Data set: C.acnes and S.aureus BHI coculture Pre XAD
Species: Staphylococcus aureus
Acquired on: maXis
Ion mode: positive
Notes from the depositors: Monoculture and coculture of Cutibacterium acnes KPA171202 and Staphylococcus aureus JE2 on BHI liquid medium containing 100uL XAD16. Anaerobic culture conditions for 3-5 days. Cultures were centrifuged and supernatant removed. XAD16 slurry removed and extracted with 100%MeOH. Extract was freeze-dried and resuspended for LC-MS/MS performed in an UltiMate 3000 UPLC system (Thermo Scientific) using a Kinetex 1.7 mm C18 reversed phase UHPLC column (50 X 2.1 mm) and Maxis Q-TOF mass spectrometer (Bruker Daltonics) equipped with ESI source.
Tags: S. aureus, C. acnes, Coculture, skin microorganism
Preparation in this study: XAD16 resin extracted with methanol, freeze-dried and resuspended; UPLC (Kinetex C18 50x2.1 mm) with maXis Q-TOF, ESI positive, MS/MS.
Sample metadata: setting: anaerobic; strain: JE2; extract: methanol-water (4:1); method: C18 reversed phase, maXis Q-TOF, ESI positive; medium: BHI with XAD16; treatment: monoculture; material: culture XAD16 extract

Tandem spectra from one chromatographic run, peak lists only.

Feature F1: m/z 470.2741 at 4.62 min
127.087(87)
155.081(142)
172.111(63)
183.149(68)
228.101(85)
229.154(999)
230.157(124)
245.129(207)
342.202(71)
393.226(44)
410.251(127)
467.270(79)

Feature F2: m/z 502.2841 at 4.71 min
136.075(84)
173.128(662)
183.148(137)
198.123(108)
201.121(161)
211.146(138)
215.138(999)
216.141(111)
226.118(499)
229.154(446)
230.111(178)
308.196(97)
340.160(675)
341.164(135)
391.234(108)
409.242(111)
425.249(137)
453.242(344)

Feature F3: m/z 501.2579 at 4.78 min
120.081(52)
133.060(59)
136.075(57)
155.081(166)
183.149(155)
213.087(205)
217.134(76)
230.113(999)
231.116(82)
233.128(100)
240.171(66)
245.129(75)
252.134(112)
261.123(148)
301.191(61)
337.224(224)
365.218(124)
408.193(53)

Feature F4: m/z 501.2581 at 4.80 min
120.080(73)
133.059(64)
136.075(97)
155.081(211)
183.148(208)
213.085(233)
217.133(80)
230.112(999)
231.115(97)
233.127(124)
245.127(119)
252.133(145)
261.121(144)
269.159(56)
301.190(68)
337.221(276)
365.216(111)
399.200(56)

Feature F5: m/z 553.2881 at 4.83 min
116.070(59)
136.075(142)
155.081(95)
183.148(137)
213.086(138)
217.133(138)
229.153(72)
230.112(999)
231.116(127)
233.128(65)
235.143(178)
245.127(108)
252.133(105)
263.138(95)
337.221(315)
338.227(64)
365.217(226)
399.201(80)

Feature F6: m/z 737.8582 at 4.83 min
183.148(65)
200.139(51)
211.142(42)
212.103(69)
213.123(999)
214.126(128)
217.082(51)
229.154(111)
330.201(73)
541.298(61)

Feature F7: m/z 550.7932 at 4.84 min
136.075(126)
155.081(85)
183.149(107)
213.087(126)
217.134(115)
230.114(999)
231.117(103)
235.144(161)
240.171(42)
245.129(98)
252.134(102)
263.140(97)
337.224(326)
338.227(62)
365.219(238)
366.222(49)
399.203(75)

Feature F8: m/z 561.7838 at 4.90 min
136.076(999)
137.080(115)
155.082(70)
183.150(120)
213.088(103)
217.134(871)
218.136(149)
229.153(148)
230.114(725)
231.115(78)
235.144(977)
236.147(152)
245.127(344)
263.139(251)
337.223(205)
365.218(116)
430.717(182)
431.217(76)

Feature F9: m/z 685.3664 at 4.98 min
155.082(59)
169.133(189)
183.149(121)
197.126(66)
212.102(60)
217.083(63)
217.132(80)
229.154(876)
230.156(107)
265.129(76)
293.124(98)
338.134(121)
369.191(76)
409.209(80)
437.201(67)
534.216(89)
572.281(174)
685.364(999)

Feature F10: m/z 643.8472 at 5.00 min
166.053(223)
199.107(131)
226.118(122)
227.102(376)
229.117(93)
229.154(149)
244.128(999)
245.127(160)
279.137(187)
325.186(162)
342.180(180)
344.181(607)
345.184(111)
455.263(206)
505.232(162)
583.324(446)
584.328(142)
634.389(105)

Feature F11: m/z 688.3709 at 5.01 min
116.071(130)
169.133(489)
197.128(124)
211.145(96)
212.102(136)
217.082(113)
229.154(999)
230.114(129)
230.157(119)
338.134(291)
409.207(314)
437.202(447)
440.250(149)
471.255(116)
550.286(111)
573.309(88)
685.366(333)
686.367(254)

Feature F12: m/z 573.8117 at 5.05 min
126.056(46)
171.150(483)
172.153(49)
199.109(70)
199.144(246)
215.139(77)
217.134(92)
227.105(112)
245.129(83)
342.181(52)
344.183(145)
425.208(108)
426.216(295)
426.719(143)
455.264(72)
474.744(999)
475.245(529)
475.745(205)

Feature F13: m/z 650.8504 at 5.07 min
173.129(102)
183.148(69)
201.123(275)
213.086(89)
230.113(999)
231.116(112)
252.135(48)
300.190(237)
301.195(43)
337.221(194)
365.217(216)
581.343(44)
594.323(118)
595.326(43)
609.338(86)
610.339(41)

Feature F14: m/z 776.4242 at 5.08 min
230.113(126)
245.113(999)
246.116(125)
296.197(66)
331.162(90)
395.264(77)
430.229(40)
455.265(64)
496.314(49)
583.322(304)
584.327(98)
608.341(46)
626.351(108)
627.353(41)
707.406(132)
708.406(66)
725.418(305)
726.422(122)

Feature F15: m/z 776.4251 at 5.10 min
230.112(115)
245.113(999)
246.116(111)
296.196(79)
331.160(109)
395.263(61)
455.266(53)
496.312(57)
527.280(41)
583.324(256)
584.328(101)
626.349(99)
707.409(127)
708.405(59)
725.417(289)
726.420(100)

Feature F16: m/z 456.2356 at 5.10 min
120.079(42)
136.075(999)
137.079(91)
211.144(171)
217.132(87)
229.154(103)
235.143(472)
236.144(45)
245.128(390)
246.130(93)
263.139(64)
383.229(120)
405.208(86)
439.194(62)

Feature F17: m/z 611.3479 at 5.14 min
169.133(68)
197.128(148)
245.114(999)
246.117(117)
296.197(194)
342.181(110)
355.161(43)
395.266(92)
427.272(41)
455.266(111)
472.292(51)
492.319(45)
583.325(176)
584.326(60)

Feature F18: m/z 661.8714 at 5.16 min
116.072(61)
155.082(54)
211.145(67)
229.156(324)
230.114(135)
244.128(147)
245.114(999)
246.117(82)
286.172(67)
298.176(68)
337.223(51)
342.181(74)
383.228(236)
397.243(116)
455.266(94)
496.310(131)
583.326(131)
584.324(63)

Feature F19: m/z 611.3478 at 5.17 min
169.133(82)
171.149(101)
197.129(160)
199.107(89)
199.145(202)
227.103(126)
245.113(999)
246.117(159)
296.196(182)
342.181(160)
344.183(153)
395.265(99)
427.268(59)
455.266(150)
472.290(62)
555.331(69)
583.324(287)
584.328(105)

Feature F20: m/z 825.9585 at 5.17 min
227.102(213)
230.114(132)
296.198(109)
331.161(128)
344.181(999)
345.184(172)
395.265(103)
472.240(66)
496.313(61)
583.324(340)
584.327(98)
608.342(60)
626.351(176)
707.407(268)
708.407(121)
725.418(695)
726.420(298)
727.423(61)

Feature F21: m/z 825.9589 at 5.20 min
227.102(243)
230.113(147)
296.195(101)
331.160(136)
344.181(999)
345.184(163)
395.265(103)
430.229(58)
455.263(59)
496.312(81)
583.323(315)
584.327(130)
608.340(70)
626.350(177)
707.406(245)
708.406(110)
725.417(585)
726.419(238)

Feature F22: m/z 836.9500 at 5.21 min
197.127(114)
215.138(256)
227.101(228)
229.156(193)
230.114(692)
244.130(176)
245.116(188)
296.196(152)
331.160(494)
344.179(999)
345.184(209)
360.190(110)
395.264(137)
583.319(177)
626.347(143)
725.418(370)
726.426(135)
836.951(126)

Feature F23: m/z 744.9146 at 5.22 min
169.133(404)
197.129(106)
229.154(999)
230.157(116)
310.212(53)
338.134(319)
339.137(55)
409.208(380)
410.211(74)
437.202(686)
438.205(156)
526.815(60)
550.285(206)
551.289(66)
607.308(95)
624.876(125)
625.376(111)
686.397(107)

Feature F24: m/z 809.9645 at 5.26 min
263.139(146)
360.192(999)
361.195(225)
459.261(46)

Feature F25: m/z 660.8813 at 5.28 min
169.133(62)
197.128(206)
199.107(202)
227.102(446)
229.119(146)
245.119(77)
247.128(81)
296.196(343)
326.170(65)
342.181(128)
344.181(999)
345.184(207)
367.270(67)
395.265(132)
455.264(147)
492.317(68)
583.323(280)
584.325(116)

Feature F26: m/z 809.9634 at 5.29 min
263.140(143)
360.192(999)
361.195(224)
638.351(40)

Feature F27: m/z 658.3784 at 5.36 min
211.144(86)
217.133(63)
227.101(49)
245.113(999)
246.116(109)
296.195(49)
342.181(180)
343.184(49)
344.183(49)
427.272(69)
455.264(169)
456.266(51)
472.290(86)
486.267(52)
555.326(49)
583.322(322)
584.325(123)
638.349(50)

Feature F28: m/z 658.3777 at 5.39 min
183.148(72)
197.128(80)
211.143(112)
227.103(78)
229.153(69)
245.113(999)
246.116(114)
296.198(61)
308.194(73)
342.179(203)
427.267(95)
453.243(60)
455.265(159)
472.285(107)
486.269(72)
583.321(320)
584.324(97)
638.346(91)

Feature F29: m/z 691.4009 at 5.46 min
183.149(109)
199.107(304)
211.143(123)
215.139(306)
227.102(520)
229.118(153)
245.127(143)
272.158(167)
308.197(117)
342.179(255)
344.181(999)
345.184(189)
427.269(133)
455.264(381)
472.290(123)
478.264(143)
583.321(897)
584.324(309)

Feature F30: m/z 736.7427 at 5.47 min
183.112(129)
197.128(113)
199.108(162)
200.140(999)
227.102(280)
228.134(467)
229.152(328)
245.112(187)
342.182(140)
344.181(739)
345.185(133)
455.263(144)
474.744(148)
475.247(117)
583.323(287)
584.323(117)
620.346(130)
638.353(271)

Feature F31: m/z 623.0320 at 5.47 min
287.947(41)
289.944(59)
329.956(49)
331.953(95)
333.948(44)
351.960(77)
393.970(192)
413.976(121)
415.973(118)
455.987(166)
457.982(67)
475.993(178)
477.990(405)
540.006(999)
541.008(128)
558.016(310)
559.015(42)
623.031(941)

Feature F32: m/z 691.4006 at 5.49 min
169.133(122)
183.151(117)
199.108(197)
211.145(162)
215.138(397)
227.103(635)
229.118(183)
229.153(189)
244.128(117)
272.161(211)
342.182(347)
344.182(999)
345.186(173)
455.265(389)
472.289(154)
478.266(195)
583.324(829)
584.324(342)

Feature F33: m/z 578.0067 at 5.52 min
155.119(102)
183.113(151)
195.115(77)
197.127(142)
200.138(999)
201.140(78)
217.133(146)
228.136(165)
229.153(107)
245.127(110)
296.197(149)
308.199(89)
342.180(131)
376.226(143)
395.267(86)
473.275(585)
474.277(224)
537.307(85)

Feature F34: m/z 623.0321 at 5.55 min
287.947(45)
289.942(76)
291.941(43)
329.958(46)
331.953(104)
351.961(68)
393.971(232)
413.976(110)
415.972(132)
455.986(179)
457.984(65)
475.993(217)
477.989(352)
540.006(934)
541.009(122)
558.015(314)
559.013(45)
623.030(999)

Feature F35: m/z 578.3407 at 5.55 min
183.112(171)
195.111(138)
197.127(111)
200.138(999)
211.141(95)
217.133(157)
228.132(209)
229.156(204)
244.128(103)
245.126(149)
279.167(102)
308.195(116)
342.181(187)
351.165(209)
376.222(203)
409.244(106)
473.278(469)
474.276(147)

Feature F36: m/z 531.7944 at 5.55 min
120.079(56)
130.065(67)
167.117(58)
169.135(64)
183.112(149)
183.150(87)
195.115(63)
215.138(999)
216.142(149)
229.155(204)
230.113(77)
272.158(71)
308.199(107)
312.191(54)
316.185(48)
391.229(68)
409.246(132)
426.267(63)

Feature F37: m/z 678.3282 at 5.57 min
167.082(65)
183.148(53)
199.070(241)
212.103(179)
229.154(999)
230.158(113)
242.114(64)
244.129(85)
270.107(73)
341.182(55)
436.181(51)
440.249(205)
441.253(56)
516.204(69)
534.220(225)
535.223(80)
583.249(73)
647.302(134)

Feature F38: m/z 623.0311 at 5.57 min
269.937(58)
289.944(66)
331.953(106)
333.949(48)
351.961(72)
393.971(261)
395.969(49)
413.979(150)
415.971(140)
455.987(183)
457.984(61)
475.992(228)
477.988(401)
540.006(966)
541.010(110)
558.016(381)
559.016(44)
623.031(999)

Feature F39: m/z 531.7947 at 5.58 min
126.091(53)
155.084(81)
169.134(60)
183.113(100)
183.149(78)
195.111(99)
211.145(121)
215.138(999)
216.139(96)
229.154(288)
230.112(55)
272.157(68)
275.175(76)
308.197(141)
316.186(60)
391.230(115)
409.245(71)
426.263(69)

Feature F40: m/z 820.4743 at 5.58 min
183.149(280)
211.144(330)
215.142(100)
229.154(154)
244.130(82)
245.115(96)
342.179(107)
344.185(75)
376.223(73)
421.283(66)
437.207(87)
473.275(999)
474.274(274)
475.281(74)
495.259(100)
751.421(58)
763.931(66)
820.475(79)

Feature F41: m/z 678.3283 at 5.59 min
185.092(60)
199.072(213)
212.102(215)
229.154(999)
230.113(50)
230.157(127)
244.128(86)
270.107(73)
314.149(59)
341.181(88)
436.179(49)
440.247(168)
516.211(63)
534.217(246)
535.222(65)
619.307(50)
647.301(110)
648.308(63)

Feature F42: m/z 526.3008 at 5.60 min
155.081(55)
171.090(66)
177.117(61)
183.146(61)
184.149(41)
215.136(117)
217.132(84)
227.155(56)
229.155(999)
230.157(212)
245.118(93)
267.134(175)
312.170(71)
338.207(74)
366.200(53)
395.227(63)
413.219(115)
522.307(69)

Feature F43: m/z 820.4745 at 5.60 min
183.149(243)
211.144(435)
215.139(108)
229.153(254)
230.117(143)
244.127(120)
245.110(107)
263.137(98)
308.194(114)
342.184(97)
344.180(167)
360.193(214)
437.198(98)
473.276(999)
474.278(386)
638.351(96)
763.944(112)
820.470(105)

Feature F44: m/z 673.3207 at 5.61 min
147.076(200)
183.150(42)
226.118(50)
227.102(65)
244.129(999)
245.132(132)
267.134(210)
268.140(51)
341.181(75)
473.271(51)

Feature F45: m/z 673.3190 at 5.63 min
147.077(164)
227.103(73)
229.154(66)
244.129(999)
245.130(116)
267.134(267)
341.182(51)
473.272(62)
654.267(57)

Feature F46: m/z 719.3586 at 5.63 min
120.083(165)
209.090(214)
211.145(179)
212.140(168)
226.117(184)
229.154(503)
244.131(193)
245.114(188)
263.137(200)
323.170(411)
331.162(233)
360.190(173)
404.135(224)
428.214(999)
429.216(238)
542.268(183)
689.327(220)
717.396(224)

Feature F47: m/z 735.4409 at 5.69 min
183.149(275)
209.127(109)
211.143(215)
217.133(43)
229.154(999)
230.157(90)
237.124(136)
269.161(79)
297.154(103)
334.177(46)
362.184(62)
394.209(93)
439.291(110)
479.298(66)
507.294(52)

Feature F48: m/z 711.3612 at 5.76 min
209.091(82)
212.138(96)
226.118(83)
229.154(113)
278.149(96)
296.161(74)
323.172(186)
331.161(242)
391.233(80)
419.225(83)
428.213(999)
429.216(237)
526.271(93)
599.321(86)
617.329(94)
673.335(210)
698.385(121)
699.387(80)

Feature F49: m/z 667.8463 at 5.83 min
120.081(70)
195.112(59)
229.153(84)
230.113(48)
244.129(563)
245.130(70)
268.162(43)
278.147(87)
296.159(84)
341.180(999)
342.184(233)
377.213(58)
383.228(63)
395.229(50)
488.245(50)
526.267(83)
599.319(95)
617.327(48)

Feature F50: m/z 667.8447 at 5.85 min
120.081(92)
147.075(78)
209.092(87)
229.154(139)
244.128(677)
245.128(145)
278.149(117)
296.161(63)
341.181(999)
342.184(195)
391.226(83)
395.225(84)
488.251(86)
526.270(130)
599.323(120)
600.320(71)
665.331(144)
666.329(84)

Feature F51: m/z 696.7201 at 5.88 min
195.111(53)
201.124(147)
229.119(40)
229.155(59)
230.115(41)
245.113(999)
246.118(115)
342.182(150)
427.275(45)
455.265(106)
473.276(294)
474.280(132)
555.330(44)
583.326(248)
584.339(77)
638.355(96)

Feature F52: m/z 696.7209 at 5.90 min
120.081(68)
195.115(57)
201.125(181)
209.091(57)
217.129(71)
229.156(95)
244.129(101)
245.115(999)
246.114(86)
308.197(61)
342.182(233)
355.165(56)
455.267(155)
472.297(97)
473.280(140)
583.325(279)
584.329(114)
638.347(93)

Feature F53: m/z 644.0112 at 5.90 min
183.148(143)
201.117(127)
217.136(133)
229.152(357)
230.113(110)
230.155(108)
244.128(151)
266.111(136)
283.141(135)
349.143(307)
351.203(189)
389.179(255)
417.180(243)
435.189(155)
462.234(364)
532.236(999)
533.240(242)
644.007(207)

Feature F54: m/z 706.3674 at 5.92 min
183.150(54)
213.087(72)
217.134(55)
230.113(999)
231.116(86)
312.156(108)
337.222(225)
338.224(52)
365.217(238)
366.220(65)
383.228(247)
384.232(61)
399.203(70)
411.222(377)
412.227(75)
574.289(92)
594.325(167)
609.339(130)

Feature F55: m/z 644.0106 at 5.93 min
120.081(103)
183.151(85)
199.105(69)
212.101(59)
229.152(127)
244.126(81)
320.155(65)
348.157(149)
349.150(234)
350.145(52)
373.191(59)
389.179(221)
417.175(271)
435.185(218)
462.232(336)
532.236(999)
533.242(394)
644.012(104)

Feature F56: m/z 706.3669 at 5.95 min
136.076(60)
183.149(76)
213.087(70)
217.132(55)
229.156(56)
230.113(999)
231.115(91)
252.133(65)
312.156(102)
337.224(238)
365.218(261)
383.229(232)
384.230(54)
411.224(338)
412.226(81)
574.287(112)
594.325(132)
609.342(134)

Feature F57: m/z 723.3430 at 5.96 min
183.148(77)
212.103(245)
229.155(999)
230.158(79)
289.100(160)
343.199(97)
360.137(159)
379.197(59)
423.221(77)
439.292(161)
440.250(284)
440.290(76)
441.258(85)
516.221(67)
534.223(208)
535.223(68)
647.304(88)
721.360(60)

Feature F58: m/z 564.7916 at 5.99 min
120.082(109)
136.075(233)
155.079(143)
183.147(194)
210.124(96)
211.106(82)
213.089(105)
217.134(170)
229.154(134)
230.114(999)
231.112(134)
245.128(153)
252.133(163)
335.174(105)
337.222(391)
338.229(113)
365.220(183)
399.199(93)

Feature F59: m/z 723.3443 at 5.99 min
183.150(105)
211.144(87)
212.102(275)
229.154(999)
230.116(104)
230.160(139)
244.129(176)
245.115(156)
289.105(190)
332.158(78)
360.139(92)
439.288(159)
440.248(385)
534.220(160)
647.306(85)
719.362(75)
720.364(124)
721.364(102)

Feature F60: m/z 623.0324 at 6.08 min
289.943(83)
290.928(47)
291.936(47)
331.955(108)
351.962(88)
353.955(49)
393.972(219)
413.978(143)
415.973(143)
455.988(201)
457.985(65)
475.994(241)
477.990(402)
478.983(45)
540.007(999)
541.011(130)
558.017(318)
623.033(896)

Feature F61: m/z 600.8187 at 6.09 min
136.077(103)
155.083(124)
183.150(94)
211.145(203)
217.132(169)
229.155(792)
230.157(117)
245.130(231)
247.117(152)
275.113(191)
286.177(204)
294.148(78)
312.154(181)
326.206(99)
383.228(999)
384.231(270)
411.222(260)
412.225(80)

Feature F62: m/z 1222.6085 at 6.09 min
212.105(33)
227.104(37)
229.157(63)
230.113(29)
245.110(60)
246.119(32)
344.190(51)
383.233(147)
384.223(32)
440.250(115)
583.326(45)
627.346(68)
628.352(58)
685.390(37)
770.363(46)
926.490(35)
927.501(37)
1222.617(999)

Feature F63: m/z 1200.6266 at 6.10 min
217.138(42)
229.154(139)
245.118(93)
286.175(46)
383.231(999)
384.230(248)
385.242(49)
399.199(119)
411.221(155)
574.289(249)
575.286(53)
627.352(612)
628.351(242)
629.352(84)
671.338(40)
790.411(161)
791.421(46)

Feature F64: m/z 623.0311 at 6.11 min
269.940(61)
289.945(68)
291.942(56)
331.953(137)
351.963(83)
393.972(216)
395.966(48)
413.978(137)
415.975(139)
455.989(188)
457.979(68)
475.994(225)
477.992(344)
478.988(60)
540.007(999)
541.007(122)
558.019(306)
623.033(900)

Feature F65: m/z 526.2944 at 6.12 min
120.081(83)
195.113(42)
197.164(251)
217.133(71)
225.162(114)
227.101(44)
245.115(999)
246.116(139)
322.213(43)
342.182(364)
343.186(105)
358.214(64)
427.271(123)
455.267(197)
472.295(106)
473.297(42)
486.276(47)

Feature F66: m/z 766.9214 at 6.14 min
169.135(156)
199.108(105)
227.104(270)
296.197(114)
310.140(159)
344.182(907)
345.187(181)
381.214(270)
409.208(775)
410.212(192)
455.266(179)
480.283(199)
508.277(999)
509.281(305)
583.325(642)
584.324(204)
607.344(363)
608.347(110)

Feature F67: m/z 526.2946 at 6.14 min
98.097(120)
120.082(210)
197.164(214)
209.097(107)
217.137(83)
225.158(147)
229.160(98)
245.114(999)
246.121(146)
314.189(90)
342.180(253)
343.182(156)
427.270(95)
455.262(295)
456.263(123)
472.289(134)
486.275(86)
523.247(119)

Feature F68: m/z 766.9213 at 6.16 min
169.134(202)
199.109(100)
227.102(279)
229.120(94)
310.139(196)
344.181(999)
345.185(187)
381.214(319)
409.207(908)
410.207(156)
455.264(194)
480.282(246)
508.275(908)
509.279(294)
583.325(680)
584.324(226)
607.342(290)
608.348(144)

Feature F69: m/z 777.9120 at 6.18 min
136.075(209)
215.139(199)
227.100(189)
229.155(492)
244.131(311)
245.115(999)
310.138(215)
320.158(209)
344.183(505)
345.186(290)
366.164(236)
381.218(213)
409.206(867)
410.209(195)
437.204(195)
508.277(873)
509.276(230)
583.328(278)

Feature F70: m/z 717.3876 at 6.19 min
169.134(117)
245.114(999)
246.118(119)
310.140(117)
342.180(80)
381.214(219)
382.216(52)
409.209(415)
410.209(100)
455.269(110)
480.282(97)
508.277(398)
509.280(122)
555.333(61)
583.324(441)
584.325(108)
607.343(118)
682.389(65)

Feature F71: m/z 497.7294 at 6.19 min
116.070(999)
136.078(462)
167.085(165)
229.154(380)
230.078(138)
230.117(113)
231.064(132)
233.131(410)
244.091(424)
248.088(250)
261.123(216)
262.101(128)
285.137(119)
313.115(209)
341.114(130)
359.122(319)
408.199(120)
461.172(145)

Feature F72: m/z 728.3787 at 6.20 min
169.133(430)
229.155(288)
230.114(180)
230.155(128)
245.113(999)
246.122(137)
292.130(139)
296.191(155)
310.138(312)
381.214(389)
409.205(811)
410.206(153)
480.280(235)
508.274(866)
509.284(216)
583.325(208)
607.342(177)
629.324(174)

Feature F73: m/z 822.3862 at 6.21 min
186.073(101)
212.106(231)
213.087(165)
229.154(999)
230.153(120)
274.095(226)
275.103(105)
344.184(136)
440.252(573)
441.256(141)
473.167(142)
487.179(123)
491.176(375)
534.223(240)
558.224(142)
562.214(205)
583.326(112)
647.303(101)

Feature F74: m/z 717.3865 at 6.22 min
169.133(163)
197.130(55)
245.112(999)
246.116(136)
310.138(138)
342.180(105)
381.213(170)
409.207(449)
410.208(152)
455.263(130)
480.280(118)
486.270(52)
508.274(435)
509.281(125)
555.324(57)
583.323(381)
584.324(144)
607.339(124)
